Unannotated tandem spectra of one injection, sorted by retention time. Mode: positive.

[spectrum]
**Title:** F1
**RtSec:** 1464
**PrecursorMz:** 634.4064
Peak m/z	Rel. Int.
166.092	864
184.123	702
297.189	716
319.184	594
375.859	918
418.878	797
482.305	891
574.307	594
578.800	688
595.834	972
601.370	635
601.884	702
609.349	999
632.853	635

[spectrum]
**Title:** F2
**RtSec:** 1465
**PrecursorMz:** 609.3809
Peak m/z	Rel. Int.
144.124	547
151.089	387
172.088	401
180.103	438
229.909	365
239.147	496
282.181	379
345.190	379
350.214	401
497.258	467
583.339	394
585.719	430
595.732	467
609.380	999

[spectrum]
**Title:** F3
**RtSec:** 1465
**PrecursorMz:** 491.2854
Peak m/z	Rel. Int.
228.141	342
236.088	309
241.932	493
308.892	315
308.923	322
316.034	361
369.889	322
393.833	329
397.865	315
440.262	315
455.275	375
472.158	375
488.794	394
491.283	999

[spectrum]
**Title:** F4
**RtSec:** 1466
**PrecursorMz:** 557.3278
Peak m/z	Rel. Int.
75.038	278
141.085	251
166.092	283
172.082	256
251.886	294
318.208	379
361.822	278
363.363	294
498.575	283
513.276	294
521.340	278
526.269	272
555.671	347
557.329	999

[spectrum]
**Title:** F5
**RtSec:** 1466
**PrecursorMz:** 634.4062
Peak m/z	Rel. Int.
144.081	753
177.106	784
180.125	968
217.147	938
334.865	753
471.829	845
487.802	938
502.330	999
519.807	753
523.822	768
553.662	738
575.814	968
577.958	722
607.393	784

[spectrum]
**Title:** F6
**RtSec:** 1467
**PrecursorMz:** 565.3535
Peak m/z	Rel. Int.
187.098	156
220.182	176
236.100	166
275.820	163
304.196	180
419.225	176
425.264	176
457.786	163
460.828	152
524.842	152
540.639	193
552.273	234
556.360	163
565.358	999

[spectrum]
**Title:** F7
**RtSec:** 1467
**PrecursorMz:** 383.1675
Peak m/z	Rel. Int.
201.063	411
204.102	548
210.908	363
214.262	354
215.057	395
227.080	379
290.902	354
296.833	451
300.903	435
354.975	492
355.893	483
361.871	411
362.935	387
383.166	999

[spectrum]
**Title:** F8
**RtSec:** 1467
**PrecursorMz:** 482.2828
Peak m/z	Rel. Int.
114.045	500
180.103	533
220.140	511
259.146	588
306.075	655
380.271	688
383.041	566
403.952	533
434.225	588
441.536	555
445.245	533
456.757	577
479.941	699
482.288	999

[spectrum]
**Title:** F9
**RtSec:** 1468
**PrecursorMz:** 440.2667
Peak m/z	Rel. Int.
133.086	273
151.072	410
173.096	304
184.128	292
208.989	304
330.893	298
383.340	391
396.863	391
398.879	304
434.905	366
437.043	279
437.929	316
438.247	310
440.268	999

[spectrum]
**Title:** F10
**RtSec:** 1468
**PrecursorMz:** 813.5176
Peak m/z	Rel. Int.
203.186	281
341.318	145
351.137	150
505.302	200
552.535	164
613.771	177
628.566	191
646.750	195
677.287	232
728.215	150
729.718	200
737.187	150
768.717	168
813.511	999

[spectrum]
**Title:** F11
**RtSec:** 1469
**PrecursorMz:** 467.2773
Peak m/z	Rel. Int.
138.101	698
151.079	809
215.133	698
263.818	888
290.905	999
306.169	872
388.896	698
405.188	714
411.839	761
434.246	698
445.249	761
448.242	746
451.760	936
463.885	761

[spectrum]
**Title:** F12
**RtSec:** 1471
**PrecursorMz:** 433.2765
Peak m/z	Rel. Int.
125.101	216
137.096	221
160.071	281
315.836	253
331.352	221
338.883	198
351.693	309
352.189	207
395.231	258
396.745	203
401.227	212
402.415	221
415.228	331
433.275	999

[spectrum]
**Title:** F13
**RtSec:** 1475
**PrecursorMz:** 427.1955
Peak m/z	Rel. Int.
186.986	313
269.072	393
300.896	326
304.868	280
305.841	400
310.897	306
335.239	273
346.676	360
390.840	293
404.224	420
404.276	333
414.235	300
425.249	286
427.191	999

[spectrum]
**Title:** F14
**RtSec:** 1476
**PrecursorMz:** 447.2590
Peak m/z	Rel. Int.
191.128	639
194.902	616
194.999	593
220.914	593
261.137	685
268.824	767
337.223	616
349.875	709
399.862	697
425.239	697
427.184	604
433.901	604
445.279	999
447.262	883

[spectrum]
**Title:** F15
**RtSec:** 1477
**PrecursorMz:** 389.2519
Peak m/z	Rel. Int.
163.018	136
230.989	148
242.910	145
247.237	127
264.881	176
272.186	161
281.893	130
290.900	139
299.903	148
305.848	161
360.284	130
370.198	139
387.205	161
389.248	999

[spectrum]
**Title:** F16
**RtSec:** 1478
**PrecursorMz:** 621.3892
Peak m/z	Rel. Int.
133.091	623
155.104	739
191.128	597
235.154	830
255.007	661
269.212	661
279.186	597
446.336	636
521.135	675
550.344	661
551.133	610
552.843	649
570.990	791
621.392	999

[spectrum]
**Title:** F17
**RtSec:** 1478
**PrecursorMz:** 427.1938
Peak m/z	Rel. Int.
116.002	489
158.092	562
227.104	562
285.091	583
297.203	572
299.917	489
314.890	593
326.372	614
333.189	593
360.858	614
366.207	656
398.864	510
420.911	656
425.241	999

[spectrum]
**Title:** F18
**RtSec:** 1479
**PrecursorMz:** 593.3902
Peak m/z	Rel. Int.
158.095	401
182.126	355
224.113	368
268.173	381
275.170	335
291.899	381
306.137	368
424.878	401
574.664	368
576.295	368
580.676	460
581.438	348
591.348	348
593.386	999

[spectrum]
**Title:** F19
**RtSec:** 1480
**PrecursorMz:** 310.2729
Peak m/z	Rel. Int.
118.922	390
154.985	343
198.959	414
201.059	414
202.976	414
204.932	390
242.929	367
258.897	359
260.912	429
268.919	351
269.914	414
276.913	578
276.954	343
310.268	999

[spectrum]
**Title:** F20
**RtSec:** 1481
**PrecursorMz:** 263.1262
Peak m/z	Rel. Int.
180.955	445
182.094	410
192.941	315
195.054	335
198.930	356
200.099	356
200.961	356
207.912	349
221.929	397
224.156	445
242.127	356
244.939	335
252.932	308
263.126	999

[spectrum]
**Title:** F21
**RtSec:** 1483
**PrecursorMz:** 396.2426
Peak m/z	Rel. Int.
198.130	367
203.058	360
270.876	433
282.161	353
295.147	397
310.880	375
360.881	360
367.205	375
373.112	360
373.147	441
377.908	345
384.873	448
393.904	375
396.247	999

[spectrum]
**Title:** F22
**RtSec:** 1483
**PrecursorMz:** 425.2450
Peak m/z	Rel. Int.
103.034	524
146.045	630
250.925	466
325.130	446
327.260	495
337.207	466
367.674	805
378.934	485
386.981	485
390.922	466
400.686	475
404.225	650
421.993	611
425.246	999

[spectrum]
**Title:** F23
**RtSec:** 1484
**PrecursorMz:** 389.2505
Peak m/z	Rel. Int.
149.021	283
157.002	170
159.064	180
206.041	164
230.941	209
248.944	193
263.876	170
297.896	180
319.167	193
335.141	173
347.751	173
358.900	157
366.942	196
389.252	999

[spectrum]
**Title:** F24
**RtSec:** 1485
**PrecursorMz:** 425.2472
Peak m/z	Rel. Int.
161.031	360
207.113	335
218.891	348
254.138	348
288.232	310
331.221	329
336.909	335
364.903	422
376.882	366
379.848	385
411.948	447
418.118	323
423.252	825
425.247	999

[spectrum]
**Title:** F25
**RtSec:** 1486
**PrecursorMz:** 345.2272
Peak m/z	Rel. Int.
59.012	712
209.040	562
216.243	687
216.898	612
218.973	624
222.916	637
238.978	549
241.184	599
242.916	799
265.085	999
302.920	724
317.368	524
322.240	562
324.965	899

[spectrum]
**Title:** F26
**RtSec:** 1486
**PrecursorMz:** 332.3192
Peak m/z	Rel. Int.
132.058	626
137.005	701
146.962	537
187.078	522
209.947	745
226.116	582
270.283	954
284.913	641
294.927	641
297.940	656
298.146	999
307.220	612
329.118	522
330.704	701

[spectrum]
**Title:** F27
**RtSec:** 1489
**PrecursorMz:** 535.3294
Peak m/z	Rel. Int.
133.088	93
220.147	122
353.242	93
395.425	105
410.851	95
443.484	93
481.484	103
499.277	101
510.792	103
521.303	106
521.632	134
532.330	195
533.322	106
535.327	999

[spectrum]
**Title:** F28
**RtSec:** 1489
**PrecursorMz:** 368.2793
Peak m/z	Rel. Int.
145.073	207
145.117	190
146.098	149
147.112	152
182.035	249
185.047	166
241.861	159
277.964	204
296.976	159
319.870	162
320.393	200
335.997	183
348.170	187
368.277	999

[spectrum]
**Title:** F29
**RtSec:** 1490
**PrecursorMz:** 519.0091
Peak m/z	Rel. Int.
189.113	554
217.068	534
243.810	583
403.237	722
418.854	574
497.218	544
498.503	732
499.001	831
499.784	920
501.128	564
507.488	742
508.499	564
515.967	900
516.321	999

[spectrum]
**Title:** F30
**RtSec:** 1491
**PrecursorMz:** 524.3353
Peak m/z	Rel. Int.
165.094	210
187.128	225
191.123	340
282.158	225
282.183	213
337.242	277
365.884	225
461.537	213
506.609	221
507.497	299
507.988	307
521.332	759
522.326	999
522.622	217

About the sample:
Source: Mus musculus
MS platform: maXis
Material: serum
Study: Autism MIA mouse model 20140808
Keywords: proteomics
